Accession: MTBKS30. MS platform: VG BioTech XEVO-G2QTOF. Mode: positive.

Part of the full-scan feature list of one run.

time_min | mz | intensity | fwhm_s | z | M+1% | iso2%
3.69 | 369.112 | 4.3e2 | 3 | - | - | -
3.69 | 128.107 | 1.8e2 | 3 | - | - | -
3.69 | 495.578 | 1.5e2 | 3 | - | - | -
3.70 | 202.123 | 1.7e2 | 3 | - | - | -
3.71 | 816.270 | 2.3e2 | 4 | - | - | -
3.71 | 455.128 | 1.5e2 | 2 | - | - | -
3.71 | 943.213 | 1.1e2 | 6 | 2 | 75 | -
3.72 | 515.103 | 1.8e2 | 4 | - | - | -
3.72 | 519.200 | 1.8e2 | 2 | - | - | -
3.72 | 816.255 | 1.5e2 | 6 | - | - | -
3.72 | 920.214 | 1.2e2 | 5 | - | - | -
3.73 | 935.223 | 3.8e2 | 4 | - | - | -
3.73 | 526.617 | 3.8e2 | 5 | 2 | 59 | -
3.73 | 518.627 | 2.0e2 | 2 | - | - | -
3.73 | 308.091 | 1.8e2 | 7 | - | - | -
3.73 | 141.093 | 1.2e2 | 6 | - | - | -
3.74 | 514.119 | 1.8e2 | 7 | - | - | -
3.75 | 130.010 | 2.1e2 | 4 | - | - | -
3.75 | 171.989 | 1.6e2 | 10 | - | - | -
3.75 | 445.102 | 1.5e2 | 6 | - | - | -
3.75 | 144.083 | 1.3e2 | 10 | - | - | -
3.78 | 171.994 | 2.0e2 | 15 | - | - | -
3.78 | 110.021 | 1.6e2 | 7 | - | - | -
3.78 | 235.183 | 1.3e2 | 6 | - | - | -
3.80 | 164.043 | 1.6e2 | 10 | - | - | -
3.80 | 340.107 | 1.5e2 | 2 | - | - | -
3.80 | 164.072 | 1.4e2 | 5 | - | - | -
3.80 | 409.069 | 1.2e2 | 4 | - | - | -
3.81 | 148.062 | 1.5e2 | 5 | - | - | -
3.81 | 433.136 | 1.2e2 | 6 | - | - | -
3.82 | 360.176 | 1.4e2 | 2 | - | - | -
3.83 | 209.153 | 2.0e2 | 3 | - | - | -
3.83 | 518.138 | 1.7e2 | 4 | - | - | -
3.84 | 852.279 | 1.5e2 | 4 | - | - | -
3.84 | 153.125 | 1.2e2 | 11 | - | - | -
3.85 | 283.062 | 3.2e2 | 3 | - | - | -
3.85 | 517.135 | 4.3e2 | 4 | - | - | -
3.85 | 645.190 | 2.3e2 | 3 | - | - | -
3.85 | 446.176 | 2.2e2 | 3 | - | - | -
3.85 | 325.074 | 2.1e2 | 3 | - | - | -
3.86 | 111.019 | 4.3e2 | 3 | - | - | -
3.86 | 607.162 | 1.2e2 | 2 | - | - | -
3.87 | 933.244 | 3.7e2 | 1 | - | - | -
3.87 | 169.971 | 1.6e2 | 3 | - | - | -
3.88 | 199.990 | 1.3e2 | 12 | - | - | -
3.88 | 202.945 | 1.2e2 | 3 | - | - | -
3.88 | 573.273 | 2.3e2 | 2 | - | - | -
3.88 | 533.209 | 1.2e2 | 2 | - | - | -
3.88 | 189.125 | 1.8e2 | 5 | - | - | -
3.88 | 167.104 | 1.6e2 | 4 | - | - | -
3.89 | 207.136 | 4.3e2 | 6 | - | - | -
3.89 | 343.080 | 3.2e2 | 3 | - | - | -
3.92 | 932.264 | 3.1e2 | 6 | - | - | -
3.92 | 450.109 | 1.9e2 | 3 | - | - | -
3.92 | 182.981 | 1.7e2 | 4 | - | - | -
3.93 | 613.180 | 3.9e2 | 4 | - | - | -
3.93 | 182.985 | 2.9e2 | 7 | - | - | -
3.93 | 649.124 | 2.6e2 | 5 | - | - | -
3.93 | 102.013 | 2.0e2 | 6 | - | - | -
3.93 | 467.119 | 1.8e2 | 4 | - | - | -
3.93 | 182.083 | 1.2e2 | 3 | - | - | -
3.94 | 315.138 | 3.2e2 | 5 | - | - | -
3.94 | 301.037 | 1.4e2 | 5 | - | - | -
3.94 | 947.257 | 1.3e2 | 3 | - | - | -
3.95 | 627.172 | 3.4e2 | 1 | - | - | -
3.95 | 918.260 | 2.0e2 | 5 | - | - | -
3.96 | 133.101 | 3.1e2 | 3 | - | - | -
3.96 | 163.131 | 2.3e2 | 3 | - | - | -
3.96 | 137.095 | 2.1e2 | 5 | - | - | -
3.96 | 476.190 | 1.4e2 | 2 | - | - | -
3.96 | 974.252 | 3.8e2 | 2 | 1 | 50 | 35
3.96 | 143.038 | 2.6e2 | 3 | - | - | -
3.96 | 223.134 | 1.8e2 | 3 | - | - | -
3.96 | 253.141 | 1.7e2 | 2 | - | - | -
3.97 | 186.955 | 3.1e2 | 6 | - | - | -
3.97 | 947.287 | 2.1e2 | 3 | - | - | -
3.97 | 251.129 | 1.3e2 | 4 | - | - | -
3.97 | 355.108 | 2.1e2 | 6 | - | - | -
3.98 | 102.015 | 1.7e2 | 3 | - | - | -
3.98 | 207.136 | 3.4e2 | 2 | - | - | -
3.98 | 974.293 | 1.9e2 | 2 | - | - | -
3.98 | 612.179 | 1.9e2 | 4 | - | - | -
3.98 | 289.160 | 1.2e2 | 1 | - | - | -
3.98 | 149.931 | 1.6e2 | 15 | - | - | -
3.98 | 153.126 | 1.3e2 | 1 | - | - | -
3.99 | 111.020 | 3.5e2 | 8 | - | - | -
3.99 | 128.954 | 1.8e2 | 1 | - | - | -
3.99 | 974.225 | 1.4e2 | 3 | - | - | -
3.99 | 130.051 | 1.4e2 | 4 | - | - | -
3.99 | 177.051 | 1.4e2 | 3 | - | - | -
3.99 | 102.010 | 1.3e2 | 3 | - | - | -
3.99 | 182.982 | 1.2e2 | 2 | - | - | -
3.99 | 916.268 | 1.8e2 | 1 | - | - | -
3.99 | 235.176 | 1.7e2 | 2 | - | - | -
3.99 | 492.691 | 1.5e2 | 1 | - | - | -
3.99 | 225.154 | 1.4e2 | 3 | - | - | -
3.99 | 177.056 | 1.4e2 | 2 | - | - | -
3.99 | 533.119 | 1.3e2 | 2 | - | - | -
4.00 | 133.097 | 1.7e2 | 1 | - | - | -
4.00 | 387.202 | 1.6e2 | 2 | - | - | -
4.00 | 184.985 | 1.2e2 | 2 | - | - | -
4.00 | 207.141 | 2.6e2 | 2 | - | - | -
4.00 | 182.987 | 1.6e2 | 1 | - | - | -
4.00 | 348.200 | 1.4e2 | 2 | - | - | -
4.00 | 450.112 | 1.2e2 | 3 | - | - | -
4.00 | 128.951 | 3.4e2 | 1 | - | - | -
4.00 | 186.958 | 2.0e2 | 3 | - | - | -
4.00 | 533.266 | 1.7e2 | 2 | - | - | -
4.00 | 112.018 | 1.4e2 | 4 | - | - | -
4.00 | 179.106 | 1.4e2 | 2 | - | - | -
4.00 | 202.949 | 1.3e2 | 2 | - | - | -
4.00 | 153.132 | 1.2e2 | 2 | - | - | -
4.01 | 135.080 | 1.2e2 | 2 | - | - | -
4.01 | 171.990 | 2.4e2 | 5 | - | - | -
4.01 | 371.211 | 2.1e2 | 5 | - | - | -
4.01 | 251.175 | 1.9e2 | 2 | - | - | -
4.01 | 535.140 | 1.4e2 | 2 | - | - | -
4.02 | 836.290 | 2.4e2 | 2 | - | - | -
4.02 | 974.245 | 1.4e2 | 2 | - | - | -
4.02 | 167.105 | 1.2e2 | 3 | - | - | -
4.02 | 533.132 | 2.2e2 | 1 | - | - | -
4.02 | 535.150 | 1.6e2 | 3 | - | - | -
4.02 | 599.203 | 1.4e2 | 2 | - | - | -
4.02 | 373.133 | 1.2e2 | 1 | - | - | -
4.03 | 111.018 | 4.3e2 | 2 | - | - | -
4.03 | 836.301 | 2.1e2 | 2 | - | - | -
4.03 | 916.232 | 1.7e2 | 2 | - | - | -
4.03 | 154.989 | 1.7e2 | 5 | - | - | -
4.03 | 533.256 | 1.4e2 | 2 | - | - | -
4.03 | 284.131 | 2.9e2 | 2 | - | - | -
4.03 | 186.955 | 2.7e2 | 8 | - | - | -
4.03 | 916.660 | 1.9e2 | 1 | - | - | -
4.03 | 917.143 | 1.7e2 | 6 | - | - | -
4.03 | 917.159 | 4.2e2 | 2 | 2 | 63 | -
4.03 | 449.101 | 3.4e2 | 2 | - | - | -
4.03 | 612.106 | 1.8e2 | 2 | - | - | -
4.03 | 446.177 | 1.5e2 | 2 | - | - | -
4.03 | 139.112 | 1.4e2 | 2 | - | - | -
4.04 | 733.521 | 3.4e2 | 5 | - | - | -
4.04 | 734.520 | 3.2e2 | 2 | - | - | -
4.04 | 611.948 | 2.3e2 | 2 | - | - | -
4.04 | 355.103 | 2.3e2 | 9 | - | - | -
4.04 | 109.101 | 1.4e2 | 7 | - | - | -
4.04 | 183.137 | 1.3e2 | 9 | - | - | -
4.04 | 128.946 | 1.2e2 | 5 | - | - | -
4.04 | 130.008 | 3.8e2 | 5 | - | - | -
4.04 | 734.540 | 1.7e2 | 4 | - | - | -
4.05 | 207.137 | 1.5e2 | 7 | - | - | -
4.05 | 167.105 | 1.4e2 | 3 | - | - | -
4.06 | 916.901 | 3.7e2 | 5 | 2 | 104 | -
4.06 | 733.535 | 2.0e2 | 4 | - | - | -
4.06 | 917.262 | 1.4e2 | 5 | - | - | -
4.09 | 201.150 | 1.6e2 | 9 | - | - | -
4.09 | 130.049 | 1.5e2 | 7 | - | - | -
4.10 | 301.036 | 4.2e2 | 6 | - | - | -
4.10 | 227.162 | 1.2e2 | 7 | - | - | -
4.13 | 191.142 | 3.1e2 | 5 | - | - | -
4.13 | 401.162 | 1.3e2 | 5 | - | - | -
4.15 | 274.149 | 1.6e2 | 4 | - | - | -
4.15 | 153.127 | 1.4e2 | 8 | - | - | -
4.16 | 466.098 | 3.7e2 | 4 | - | - | -
4.16 | 285.040 | 3.6e2 | 3 | - | - | -
4.16 | 308.094 | 1.5e2 | 2 | - | - | -
4.17 | 625.151 | 3.8e2 | 5 | - | - | -
4.17 | 357.097 | 2.9e2 | 5 | - | - | -
4.17 | 292.161 | 1.8e2 | 3 | - | - | -
4.18 | 821.287 | 2.8e2 | 5 | 1 | 52 | -
4.18 | 315.136 | 2.8e2 | 3 | - | - | -
4.18 | 181.122 | 1.7e2 | 4 | - | - | -
4.19 | 596.181 | 3.5e2 | 5 | - | - | -
4.19 | 169.980 | 1.6e2 | 9 | - | - | -
4.22 | 184.983 | 1.4e2 | 4 | - | - | -
4.22 | 613.189 | 1.6e2 | 4 | - | - | -
4.22 | 301.039 | 1.4e2 | 3 | - | - | -
4.25 | 435.164 | 2.4e2 | 2 | - | - | -
4.25 | 581.203 | 2.2e2 | 5 | - | - | -
4.25 | 109.098 | 2.0e2 | 4 | - | - | -
4.25 | 451.121 | 1.1e2 | 5 | - | - | -
4.26 | 163.037 | 3.9e2 | 9 | - | - | -
4.26 | 109.101 | 1.6e2 | 5 | - | - | -
4.26 | 171.993 | 1.4e2 | 2 | - | - | -
4.28 | 151.110 | 4.0e2 | 3 | - | - | -
4.28 | 512.204 | 2.9e2 | 4 | - | - | -
4.28 | 591.162 | 2.9e2 | 3 | - | - | -
4.28 | 611.144 | 1.9e2 | 6 | - | - | -
4.28 | 630.194 | 1.5e2 | 4 | - | - | -
4.30 | 372.204 | 2.0e2 | 4 | - | - | -
4.30 | 493.182 | 1.7e2 | 4 | - | - | -
4.30 | 591.143 | 1.7e2 | 6 | - | - | -
4.30 | 213.148 | 1.7e2 | 4 | - | - | -
4.30 | 763.148 | 1.3e2 | 6 | - | - | -
4.31 | 197.119 | 3.5e2 | 6 | - | - | -
4.31 | 738.163 | 2.3e2 | 4 | - | - | -
4.33 | 237.147 | 3.2e2 | 6 | - | - | -
4.36 | 137.097 | 4.2e2 | 4 | - | - | -
4.36 | 181.119 | 1.8e2 | 5 | - | - | -
4.37 | 141.090 | 4.1e2 | 11 | - | - | -
4.37 | 130.006 | 3.4e2 | 5 | - | - | -
4.37 | 483.202 | 2.8e2 | 8 | - | - | -
4.37 | 182.980 | 1.9e2 | 5 | - | - | -
4.37 | 149.131 | 1.8e2 | 4 | - | - | -
4.37 | 211.134 | 1.2e2 | 5 | - | - | -
4.38 | 416.268 | 3.9e2 | 6 | - | - | -
4.38 | 130.966 | 3.4e2 | 9 | - | - | -
4.38 | 186.956 | 2.7e2 | 7 | - | - | -
4.38 | 424.122 | 2.5e2 | 3 | - | - | -
4.38 | 111.521 | 1.2e2 | 4 | - | - | -
4.38 | 308.092 | 1.2e2 | 7 | - | - | -
4.39 | 465.105 | 1.7e2 | 8 | - | - | -
4.40 | 128.950 | 2.9e2 | 8 | - | - | -
4.40 | 102.012 | 2.0e2 | 7 | - | - | -
4.40 | 355.099 | 1.7e2 | 5 | - | - | -
4.40 | 141.957 | 1.7e2 | 5 | - | - | -
4.40 | 89.504 | 1.2e2 | 6 | - | - | -
4.40 | 182.081 | 1.2e2 | 5 | - | - | -
4.40 | 199.994 | 1.1e2 | 7 | - | - | -
4.41 | 188.957 | 1.7e2 | 2 | - | - | -
4.41 | 195.137 | 1.6e2 | 5 | - | - | -
4.41 | 148.059 | 1.6e2 | 7 | - | - | -
4.41 | 123.081 | 1.3e2 | 4 | - | - | -
4.42 | 469.145 | 1.7e2 | 11 | - | - | -
4.42 | 416.254 | 1.7e2 | 2 | - | - | -
4.42 | 155.109 | 1.6e2 | 3 | - | - | -
4.42 | 112.018 | 2.6e2 | 5 | - | - | -
4.42 | 182.987 | 2.0e2 | 4 | - | - | -
4.42 | 411.157 | 1.6e2 | 3 | - | - | -
4.44 | 609.151 | 4.2e2 | 5 | - | - | -
4.44 | 835.278 | 3.7e2 | 2 | - | - | -
4.44 | 178.082 | 1.5e2 | 3 | - | - | -
4.45 | 610.167 | 3.7e2 | 6 | - | - | -
4.45 | 606.243 | 1.8e2 | 3 | - | - | -
4.45 | 151.113 | 1.6e2 | 4 | - | - | -
4.45 | 517.193 | 1.3e2 | 3 | - | - | -
4.45 | 650.208 | 3.7e2 | 4 | - | - | -
4.46 | 583.225 | 2.5e2 | 4 | - | - | -
4.46 | 253.137 | 1.8e2 | 3 | - | - | -
4.46 | 171.994 | 1.6e2 | 10 | - | - | -
4.46 | 251.124 | 1.5e2 | 3 | - | - | -
4.47 | 816.255 | 1.3e2 | 3 | - | - | -
4.50 | 588.267 | 3.8e2 | 6 | - | - | -
4.50 | 130.051 | 1.5e2 | 6 | - | - | -
4.50 | 233.120 | 1.4e2 | 3 | - | - | -
4.50 | 149.931 | 1.4e2 | 3 | - | - | -
4.51 | 606.272 | 3.6e2 | 7 | - | - | -
4.51 | 649.223 | 3.4e2 | 6 | - | - | -
4.52 | 631.202 | 3.7e2 | 3 | - | - | -
4.53 | 424.117 | 2.0e2 | 4 | - | - | -
4.53 | 143.041 | 1.9e2 | 7 | - | - | -
4.53 | 193.160 | 1.5e2 | 3 | - | - | -
4.55 | 777.257 | 4.3e2 | 5 | 1 | 62 | -
4.55 | 777.227 | 2.3e2 | 3 | - | - | -
4.55 | 649.201 | 2.1e2 | 2 | - | - | -
4.55 | 637.243 | 1.6e2 | 2 | - | - | -
4.56 | 211.168 | 3.9e2 | 4 | - | - | -
4.56 | 173.131 | 2.2e2 | 2 | - | - | -
4.56 | 149.132 | 1.7e2 | 9 | - | - | -
4.56 | 301.071 | 2.8e2 | 2 | - | - | -
4.56 | 186.952 | 2.3e2 | 5 | - | - | -
4.56 | 405.130 | 1.5e2 | 2 | - | - | -
4.56 | 171.151 | 1.4e2 | 2 | - | - | -
4.56 | 113.964 | 1.2e2 | 4 | - | - | -
4.57 | 182.985 | 1.6e2 | 2 | - | - | -
4.57 | 308.091 | 1.4e2 | 3 | - | - | -
4.57 | 355.104 | 1.2e2 | 3 | - | - | -
4.58 | 211.132 | 2.5e2 | 5 | - | - | -
4.58 | 471.160 | 1.7e2 | 3 | - | - | -
4.58 | 287.054 | 2.6e2 | 2 | - | - | -
4.58 | 223.132 | 1.5e2 | 2 | - | - | -
4.58 | 202.949 | 1.5e2 | 2 | - | - | -
4.58 | 728.194 | 1.4e2 | 2 | - | - | -
4.59 | 705.235 | 3.9e2 | 4 | 1 | 30 | -
4.59 | 253.144 | 2.4e2 | 2 | - | - | -
4.59 | 225.148 | 1.2e2 | 2 | - | - | -
4.60 | 169.977 | 3.1e2 | 5 | - | - | -
4.60 | 89.505 | 1.3e2 | 5 | - | - | -
4.61 | 608.292 | 2.1e2 | 4 | - | - | -
4.61 | 727.191 | 1.4e2 | 4 | - | - | -
4.61 | 706.235 | 1.4e2 | 4 | - | - | -
4.61 | 235.175 | 1.3e2 | 6 | - | - | -
4.61 | 130.966 | 3.7e2 | 9 | - | - | -
4.61 | 197.115 | 1.2e2 | 6 | - | - | -
4.61 | 179.106 | 1.1e2 | 6 | - | - | -
4.64 | 625.157 | 4.3e2 | 4 | - | - | -
4.64 | 423.110 | 3.2e2 | 2 | - | - | -
4.64 | 190.955 | 2.2e2 | 3 | - | - | -
4.64 | 191.138 | 1.6e2 | 2 | - | - | -
4.64 | 153.126 | 1.4e2 | 3 | - | - | -
4.64 | 149.129 | 1.1e2 | 4 | - | - | -
4.64 | 777.249 | 2.4e2 | 5 | - | - | -
4.64 | 650.235 | 2.0e2 | 2 | - | - | -
4.64 | 590.277 | 1.6e2 | 2 | - | - | -
4.64 | 565.203 | 1.3e2 | 4 | - | - | -
4.65 | 651.225 | 2.0e2 | 3 | - | - | -
4.65 | 581.205 | 2.6e2 | 2 | - | - | -
4.65 | 630.182 | 2.1e2 | 2 | 1 | 65 | -
4.65 | 111.520 | 1.7e2 | 2 | - | - | -
4.66 | 604.254 | 2.1e2 | 3 | - | - | -
4.66 | 130.049 | 1.8e2 | 4 | - | - | -
4.66 | 90.506 | 1.3e2 | 3 | - | - | -
4.66 | 649.215 | 3.3e2 | 5 | - | - | -
4.66 | 109.100 | 1.3e2 | 3 | - | - | -
4.67 | 650.229 | 3.4e2 | 3 | - | - | -
4.67 | 195.141 | 2.2e2 | 2 | - | - | -
4.67 | 433.112 | 1.7e2 | 2 | - | - | -
4.68 | 184.985 | 1.9e2 | 2 | - | - | -
4.68 | 563.188 | 1.7e2 | 2 | - | - | -
4.68 | 649.236 | 1.6e2 | 2 | - | - | -
4.69 | 590.275 | 2.2e2 | 3 | 1 | 54 | -
4.69 | 631.213 | 1.5e2 | 3 | - | - | -
4.70 | 125.094 | 1.8e2 | 3 | - | - | -
4.70 | 139.986 | 1.7e2 | 1 | - | - | -
4.71 | 130.006 | 4.0e2 | 6 | - | - | -
4.71 | 112.018 | 3.0e2 | 2 | - | - | -
4.71 | 620.243 | 1.6e2 | 2 | - | - | -
4.71 | 451.118 | 1.4e2 | 2 | - | - | -
4.71 | 527.201 | 2.6e2 | 2 | - | - | -
4.71 | 167.108 | 1.3e2 | 2 | - | - | -
4.72 | 209.149 | 2.0e2 | 1 | - | - | -
4.72 | 175.150 | 1.5e2 | 2 | - | - | -
4.72 | 171.989 | 1.4e2 | 2 | - | - | -
4.72 | 184.991 | 1.2e2 | 2 | - | - | -
4.72 | 141.957 | 1.5e2 | 3 | - | - | -
4.72 | 182.983 | 1.5e2 | 1 | - | - | -
4.72 | 195.993 | 1.4e2 | 1 | - | - | -
4.72 | 545.207 | 4.2e2 | 2 | - | - | -
4.72 | 834.285 | 2.8e2 | 1 | - | - | -
4.72 | 102.012 | 2.0e2 | 9 | - | - | -
4.72 | 141.094 | 1.4e2 | 2 | - | - | -
4.73 | 165.128 | 2.1e2 | 1 | - | - | -
4.73 | 148.061 | 1.5e2 | 8 | - | - | -
4.73 | 877.959 | 1.2e2 | 7 | - | - | -
4.73 | 171.149 | 1.2e2 | 1 | - | - | -
4.73 | 186.955 | 3.2e2 | 5 | - | - | -
4.73 | 128.950 | 2.8e2 | 1 | - | - | -
4.73 | 609.164 | 2.6e2 | 4 | - | - | -
4.73 | 197.117 | 1.5e2 | 2 | - | - | -
4.73 | 731.662 | 1.2e2 | 2 | - | - | -
4.74 | 171.993 | 3.5e2 | 2 | - | - | -
4.74 | 545.195 | 2.7e2 | 3 | 1 | 49 | -
4.74 | 439.196 | 2.1e2 | 2 | - | - | -
4.74 | 877.373 | 1.6e2 | 2 | - | - | -
4.74 | 630.193 | 4.2e2 | 2 | - | - | -
4.74 | 731.821 | 2.9e2 | 3 | - | - | -
4.74 | 878.388 | 1.6e2 | 3 | - | - | -
4.74 | 141.090 | 1.4e2 | 1 | - | - | -
4.74 | 457.210 | 3.6e2 | 3 | - | - | -
4.74 | 877.774 | 3.4e2 | 3 | - | - | -
4.74 | 169.975 | 2.9e2 | 1 | - | - | -
4.74 | 635.232 | 2.5e2 | 2 | - | - | -
4.74 | 731.649 | 2.2e2 | 2 | - | - | -
4.74 | 877.564 | 2.2e2 | 1 | - | - | -
4.74 | 154.988 | 1.8e2 | 5 | - | - | -
4.74 | 130.046 | 1.7e2 | 1 | - | - | -
4.74 | 182.987 | 1.6e2 | 1 | - | - | -
4.74 | 199.028 | 1.3e2 | 1 | - | - | -
4.75 | 692.242 | 3.1e2 | 4 | - | - | -
4.75 | 820.266 | 2.5e2 | 2 | - | - | -
4.75 | 143.039 | 2.3e2 | 4 | - | - | -
4.75 | 209.155 | 3.6e2 | 2 | - | - | -
4.75 | 878.174 | 2.3e2 | 3 | - | - | -
4.75 | 125.097 | 2.0e2 | 5 | - | - | -
4.75 | 495.156 | 1.5e2 | 3 | - | - | -
4.75 | 705.234 | 1.5e2 | 2 | - | - | -
4.75 | 835.307 | 1.3e2 | 2 | - | - | -
4.76 | 565.219 | 4.1e2 | 4 | - | - | -
4.76 | 634.243 | 3.6e2 | 4 | - | - | -
4.76 | 1342.877 | 1.6e2 | 2 | - | - | -
4.76 | 1007.131 | 1.4e2 | 1 | - | - | -
4.76 | 632.223 | 3.2e2 | 2 | - | - | -
4.76 | 1006.902 | 2.6e2 | 4 | - | - | -
4.76 | 1006.655 | 2.2e2 | 2 | - | - | -
4.76 | 634.207 | 2.1e2 | 4 | - | - | -
4.76 | 606.269 | 1.5e2 | 6 | - | - | -
4.77 | 650.203 | 3.5e2 | 5 | - | - | -
4.77 | 149.931 | 1.3e2 | 10 | - | - | -
4.78 | 433.112 | 2.6e2 | 4 | - | - | -
4.78 | 821.260 | 1.9e2 | 5 | - | - | -
4.81 | 588.261 | 4.3e2 | 5 | - | - | -
4.81 | 211.118 | 3.6e2 | 5 | - | - | -
4.81 | 571.266 | 1.8e2 | 5 | - | - | -
4.82 | 211.125 | 2.8e2 | 4 | - | - | -
4.82 | 762.256 | 2.4e2 | 4 | - | - | -
4.82 | 878.366 | 1.3e2 | 5 | - | - | -
4.83 | 837.290 | 2.9e2 | 3 | - | - | -
4.83 | 690.232 | 2.8e2 | 4 | - | - | -
4.83 | 519.206 | 2.2e2 | 6 | - | - | -
4.84 | 566.224 | 3.5e2 | 4 | - | - | -
4.84 | 607.147 | 1.7e2 | 3 | - | - | -
4.84 | 308.095 | 1.2e2 | 4 | - | - | -
4.85 | 467.238 | 3.1e2 | 6 | - | - | -
4.85 | 837.269 | 1.9e2 | 2 | - | - | -
4.85 | 421.237 | 1.3e2 | 3 | - | - | -
4.87 | 130.049 | 1.8e2 | 9 | - | - | -
4.87 | 139.986 | 1.7e2 | 3 | - | - | -
4.87 | 147.930 | 1.4e2 | 6 | - | - | -
4.87 | 569.233 | 1.2e2 | 4 | - | - | -
4.87 | 169.978 | 2.4e2 | 8 | - | - | -
4.87 | 818.276 | 2.0e2 | 2 | - | - | -
4.87 | 571.248 | 1.6e2 | 10 | - | - | -
4.88 | 778.237 | 2.7e2 | 3 | - | - | -
